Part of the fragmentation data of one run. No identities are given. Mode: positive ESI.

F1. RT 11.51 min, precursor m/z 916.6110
strong (>30%): 914.597 916.610
medium (5-30%): 286.177 296.160 321.135 332.182 360.181 376.172 378.189 400.183 856.599 857.587 859.588 912.631

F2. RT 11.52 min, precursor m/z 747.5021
strong (>30%): 709.380 710.384
medium (5-30%): 711.379
weak (<5%): 693.347 712.380

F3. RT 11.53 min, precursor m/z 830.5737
strong (>30%): 828.558 830.575
medium (5-30%): 277.107 288.159 295.118 306.170 334.165 374.161 656.411 658.425 768.537 769.538 770.552 771.555

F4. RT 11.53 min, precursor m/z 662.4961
strong (>30%): 662.497
medium (5-30%): 130.159 225.034 336.177 337.168 420.311 438.254 550.369 551.375 553.386 659.449 660.637
weak (<5%): 308.184 317.321

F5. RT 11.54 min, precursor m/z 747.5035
strong (>30%): 709.380 710.383
medium (5-30%): 711.379
weak (<5%): 693.348 712.381 744.536

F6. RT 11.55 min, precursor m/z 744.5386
strong (>30%): 709.379 744.535
medium (5-30%): 632.403 742.519
weak (<5%): 177.975 251.090 352.176 502.289 520.287 630.396 633.415 693.346 709.469 710.374

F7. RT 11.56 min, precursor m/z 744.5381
strong (>30%): 709.380 742.523 744.535
medium (5-30%): 234.142 251.090 460.258 630.398 631.396 632.411 633.415 693.350
weak (<5%): 122.097 687.473 710.378

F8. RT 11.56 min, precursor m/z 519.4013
strong (>30%): 519.400
medium (5-30%): 237.149 266.153 434.344 502.406 516.431 517.378
weak (<5%): 137.084 413.316 433.326 436.355 516.346

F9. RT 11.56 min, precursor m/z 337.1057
strong (>30%): 337.105
medium (5-30%): 335.175 335.320
weak (<5%): 256.264 279.134

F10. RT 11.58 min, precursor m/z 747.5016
strong (>30%): 709.379 710.381 747.501
medium (5-30%): 251.091 711.378 744.536 745.538
weak (<5%): 252.096 575.356 632.410 687.481 693.350 712.379 743.522

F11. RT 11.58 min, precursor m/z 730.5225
strong (>30%): 391.281 477.318 730.521
medium (5-30%): 237.074 276.121 294.134 297.100 392.285 478.326 647.444 673.461 727.505 728.003 728.497

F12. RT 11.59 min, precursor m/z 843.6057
strong (>30%): 843.604
medium (5-30%): 184.072 217.103 306.135 321.094 323.155 408.290 672.461 731.490 761.608 782.554 783.581 784.578 785.588

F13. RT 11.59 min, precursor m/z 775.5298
strong (>30%): 775.531
medium (5-30%): 184.072 264.228 439.160 551.278 552.295 663.407 664.408 773.362 773.632
weak (<5%): 604.388 665.401 665.459 714.514

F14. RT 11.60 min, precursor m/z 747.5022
strong (>30%): 251.093 709.381 747.501
medium (5-30%): 205.087 233.082 252.096 269.103 575.355 635.376 687.480 710.382 711.378 744.537 745.540

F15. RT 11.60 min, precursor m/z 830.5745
strong (>30%): 830.575
medium (5-30%): 270.149 288.162 295.118 316.156 332.148 334.166 335.169 658.433 659.429 718.446 770.553 771.557 828.559

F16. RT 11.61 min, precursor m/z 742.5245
strong (>30%): 251.092 742.523
medium (5-30%): 205.088 233.082 269.102 308.154 463.226 553.373 575.355 630.395 632.416 635.376 684.516 687.482

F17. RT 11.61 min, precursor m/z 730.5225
strong (>30%): 730.521
medium (5-30%): 194.130 213.085 251.090 279.085 293.171 294.132 321.198 391.282 477.318 554.389 727.507 728.004 728.511

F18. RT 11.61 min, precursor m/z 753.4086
strong (>30%): 709.379 710.384 711.380 712.383
medium (5-30%): 693.347 694.354 713.383 749.508 750.518
weak (<5%): 649.460 667.540 690.495 695.342 751.521

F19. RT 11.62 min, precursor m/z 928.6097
strong (>30%): 928.609
medium (5-30%): 326.175 354.169 372.180 390.199 696.447 868.592 869.592 925.657
weak (<5%): 327.171 649.455 757.465 808.579 816.493

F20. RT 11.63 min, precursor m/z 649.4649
strong (>30%): 647.450 649.465
medium (5-30%): 195.067 213.076 477.317 535.324 536.330 537.341
weak (<5%): 167.070 365.190 423.198 425.212 589.446 590.449

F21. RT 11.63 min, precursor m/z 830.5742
strong (>30%): 830.574
medium (5-30%): 249.114 259.098 277.110 288.158 295.118 332.152 334.165 335.171 352.176 658.436 770.558 771.555 828.559

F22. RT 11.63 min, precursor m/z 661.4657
strong (>30%): 661.464
medium (5-30%): 269.103 288.234 317.320 419.210 437.220 489.319 549.342 550.345 601.444 646.640 658.108 658.518 658.635

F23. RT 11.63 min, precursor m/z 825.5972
strong (>30%): 332.150 477.320 770.556 825.595
medium (5-30%): 184.076 288.161 334.166 486.355 503.098 572.392 658.425 661.473 771.551 823.590

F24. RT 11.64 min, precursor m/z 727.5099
strong (>30%): 233.084 250.144 251.093 269.105 293.171 381.226 382.226 553.374 685.430 727.508
medium (5-30%): 177.091 270.103 441.256 512.358

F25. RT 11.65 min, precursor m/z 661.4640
strong (>30%): 549.337 661.467
medium (5-30%): 207.136 251.086 265.070 269.100 395.199 477.321 489.321 490.327 507.324 550.344 658.110 659.488

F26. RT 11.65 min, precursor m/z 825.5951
strong (>30%): 825.595
medium (5-30%): 184.073 317.224 332.145 334.164 389.212 477.317 478.317 486.355 487.358 658.429 661.475 716.427 768.540

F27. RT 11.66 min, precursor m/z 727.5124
strong (>30%): 250.144 251.092 269.102 727.521
medium (5-30%): 189.091 205.087 222.153 270.108 293.172 294.179 381.224 391.287 553.382 685.442

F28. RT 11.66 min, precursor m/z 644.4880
strong (>30%): 423.197 535.324
medium (5-30%): 193.050 195.064 207.064 211.062 279.158 363.175 391.284 424.197 475.298 477.317 536.327 644.484

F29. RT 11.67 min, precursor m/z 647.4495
strong (>30%): 647.448
medium (5-30%): 211.060 363.176 423.198 475.305 535.323
weak (<5%): 193.048 213.073 424.199 476.300 536.324 587.424 588.427 645.485

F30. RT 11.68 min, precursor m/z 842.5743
strong (>30%): 346.165 842.573
medium (5-30%): 300.155 318.169 347.165 364.176 670.429 730.457 731.454 782.554 783.558 784.550 839.579 839.617

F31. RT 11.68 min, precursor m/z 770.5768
strong (>30%): 325.092 551.280 663.404 770.576
medium (5-30%): 103.079 146.115 245.080 307.080 477.203 533.266 577.001 664.403 767.577 768.582

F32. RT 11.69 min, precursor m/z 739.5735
strong (>30%): 244.136 251.088 262.142 269.103 290.138 306.132 308.147 460.268 572.393 575.425 630.397 632.410 684.514
medium (5-30%): 489.317

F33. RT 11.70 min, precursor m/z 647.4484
strong (>30%): 647.448
medium (5-30%): 193.048 211.060 363.179 475.302 535.322
weak (<5%): 207.135 212.064 423.198 476.304 536.328 537.329 587.439 645.485

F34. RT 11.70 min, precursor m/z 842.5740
strong (>30%): 842.573
medium (5-30%): 300.161 318.170 328.154 346.165 364.174 670.426 782.551
weak (<5%): 282.148 301.163 319.175 347.170 730.450 783.557

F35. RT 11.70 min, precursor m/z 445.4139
strong (>30%): 427.408 445.415
medium (5-30%): 175.137 247.211 249.232 261.232 287.260 289.268 335.281 374.724 391.217 428.405 429.407 443.342

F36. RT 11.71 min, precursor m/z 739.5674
strong (>30%): 251.094 262.143 290.140 306.133 308.148 460.266 550.407 570.377 572.389 630.396 632.410 682.504 684.516 739.558

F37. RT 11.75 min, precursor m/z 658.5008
strong (>30%): 179.070 207.066 225.077 437.214 549.340 656.484 658.501
medium (5-30%): 197.081 377.194 438.217 489.319 546.375 550.343 601.445

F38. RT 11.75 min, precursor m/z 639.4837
strong (>30%): 225.077
medium (5-30%): 151.075 161.058 179.071 189.054 197.081 207.065 226.079 227.083 243.086 282.135 355.212 467.338 636.626

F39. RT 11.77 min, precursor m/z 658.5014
strong (>30%): 207.067 225.078 489.320 549.342 601.447 658.503
medium (5-30%): 161.061 179.071 189.056 377.195 437.216 546.378 602.449 656.487

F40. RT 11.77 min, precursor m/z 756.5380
strong (>30%): 756.540
medium (5-30%): 256.134 302.139 320.152 321.155 472.271 584.393 644.414 645.409 696.522
weak (<5%): 292.154 317.175 360.141 585.395

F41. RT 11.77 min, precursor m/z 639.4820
strong (>30%): 225.077 355.211
medium (5-30%): 133.067 151.075 161.061 179.071 197.082 207.067 226.079 243.086 264.125 338.203 467.337 468.340

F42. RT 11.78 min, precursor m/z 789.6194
strong (>30%): 789.623
medium (5-30%): 184.073 218.153 225.078 270.158 659.507 661.472 785.567 786.578 787.580
weak (<5%): 122.096 562.224 662.465

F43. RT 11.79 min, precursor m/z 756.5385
strong (>30%): 320.150 756.539
medium (5-30%): 256.134 274.146 292.154 302.140 317.173 321.152 472.268 584.394 585.393 644.414 696.517 697.520

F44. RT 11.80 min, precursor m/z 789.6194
strong (>30%): 789.620
medium (5-30%): 137.137 150.132 184.073 302.141 662.452 785.572 785.707 786.570 786.611 786.678 787.586
weak (<5%): 563.448 662.513

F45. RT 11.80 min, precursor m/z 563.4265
strong (>30%): 563.427
medium (5-30%): 266.153 277.189 282.278 294.285 311.299 336.230 337.226 338.242 451.302 561.324 561.396
weak (<5%): 310.312 560.383

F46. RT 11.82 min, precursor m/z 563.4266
strong (>30%): 563.425
medium (5-30%): 336.230 352.279 452.298 536.639 561.323 561.393 561.471
weak (<5%): 561.520

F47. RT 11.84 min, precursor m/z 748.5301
strong (>30%): 748.530
medium (5-30%): 182.082 211.059 228.084 251.094 320.148 562.411 576.382 688.511 709.376 710.379 711.379 744.537 745.549

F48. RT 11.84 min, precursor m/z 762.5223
strong (>30%): 265.104 758.546 759.549 762.526
medium (5-30%): 173.096 248.093 266.113 320.146 321.151 474.275 586.395 589.367 698.524 701.485

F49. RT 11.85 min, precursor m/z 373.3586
strong (>30%): 373.357
medium (5-30%): 193.174 203.051 233.203 234.204 235.215 248.237 263.246 264.248 318.310
weak (<5%): 149.107 218.186 356.336 371.193

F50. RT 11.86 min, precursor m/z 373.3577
strong (>30%): 373.358
medium (5-30%): 233.199 263.248 264.256 358.337
weak (<5%): 121.077 147.091 155.118 202.163 214.898 218.179 235.222 289.266 371.269

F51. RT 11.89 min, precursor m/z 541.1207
strong (>30%): 541.122
medium (5-30%): 146.074 148.062 149.057 197.082 300.072 312.229 313.224 340.266 505.101 513.293 521.137 522.144 539.460

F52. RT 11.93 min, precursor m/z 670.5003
strong (>30%): 670.502
medium (5-30%): 446.261 447.256 558.376
weak (<5%): 299.064 334.120 428.237 496.289 559.378 643.511 664.551

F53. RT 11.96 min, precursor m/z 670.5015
strong (>30%): 670.502
medium (5-30%): 334.127 446.252 558.376 559.378
weak (<5%): 165.087 239.092 294.127 316.114 428.242 429.245 447.255 560.384 668.642

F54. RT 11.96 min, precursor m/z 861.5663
strong (>30%): 861.568
medium (5-30%): 217.102 275.096 293.173 305.103 311.112 333.094 351.108 689.425 691.439 743.518 802.539 803.573 858.607

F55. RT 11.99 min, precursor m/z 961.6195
strong (>30%): 958.661 959.657 961.626
medium (5-30%): 257.118 280.162 303.123 321.127 349.130 350.129 367.144 901.599 902.621 902.709 957.643

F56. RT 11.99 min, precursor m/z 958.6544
strong (>30%): 956.643 958.661
medium (5-30%): 303.123 321.135 342.171 349.131 360.178 361.171 367.138 388.173 423.209 677.378 785.496 786.510

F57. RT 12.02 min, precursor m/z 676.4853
strong (>30%): 122.095 124.086 193.086 239.097 284.246 309.208 503.312 563.350 565.352 615.453 673.513 673.652 674.497 676.487

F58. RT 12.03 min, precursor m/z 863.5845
strong (>30%): 311.111 861.573 863.580
medium (5-30%): 180.080 247.093 265.107 275.100 293.106 294.107 351.101 379.175 802.557 803.571 861.015

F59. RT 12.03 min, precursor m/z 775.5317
strong (>30%): 775.535
medium (5-30%): 158.120 184.078 261.114 265.069 266.072 283.078 313.239 663.408 664.416 713.584 772.582 773.410 773.538

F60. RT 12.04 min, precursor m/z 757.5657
strong (>30%): 757.570
medium (5-30%): 299.060 320.148 431.251 515.381 516.376 645.445 646.453
weak (<5%): 282.044 319.130 371.100 432.239 621.418 754.536

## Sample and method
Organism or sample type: Tunicata
Mass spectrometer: Bruker Maxis qTOF
Preparation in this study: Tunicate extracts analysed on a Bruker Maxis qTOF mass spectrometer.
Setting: South Africa marine collection
Method: Bruker Maxis qTOF
Material: tunicate extract
Title: South African Tunicate Collection
Tags: Tunicates
